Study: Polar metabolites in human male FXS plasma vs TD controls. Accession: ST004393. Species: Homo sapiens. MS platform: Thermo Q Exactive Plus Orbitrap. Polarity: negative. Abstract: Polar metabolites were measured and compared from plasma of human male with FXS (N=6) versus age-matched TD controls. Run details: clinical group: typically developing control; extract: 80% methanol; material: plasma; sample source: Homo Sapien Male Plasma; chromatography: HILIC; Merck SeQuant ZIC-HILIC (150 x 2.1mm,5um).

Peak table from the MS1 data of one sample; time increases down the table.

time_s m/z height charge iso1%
295 180.077 8.6e4 - -
295 126.030 7.5e4 - -
295 84.027 7.4e4 - -
295 139.003 7.3e4 - -
295 216.052 7.1e4 - -
297 585.129 1.7e5 - -
297 137.023 1.0e5 - -
297 137.046 9.9e4 - -
297 123.066 6.9e4 - -
297 175.024 6.9e4 - -
298 204.981 5.1e5 - -
298 120.065 4.7e5 - -
298 420.109 1.1e5 1 16
298 220.083 7.5e4 - -
298 93.044 7.3e4 - -
298 150.041 6.6e4 - -
298 154.050 6.5e4 - -
298 162.041 6.3e4 - -
300 234.921 2.0e5 - -
300 210.931 1.3e5 - -
300 195.905 1.3e5 - -
300 411.090 7.4e4 1 16
300 126.055 7.3e4 - -
301 286.912 2.0e5 - -
301 292.140 1.4e5 1 22
301 84.942 1.0e5 - -
301 288.909 9.5e4 - -
301 168.049 8.2e4 - -
303 91.039 1.8e5 - -
303 197.045 1.7e5 - -
304 174.954 5.9e5 - -
304 155.946 3.6e5 - -
304 233.924 2.8e5 - -
304 211.047 1.1e5 - -
304 335.044 1.0e5 - -
304 300.076 9.7e4 2 49
304 166.050 9.0e4 - -
304 103.998 9.0e4 - -
304 312.899 7.3e4 - -
304 571.150 1.4e5 - -
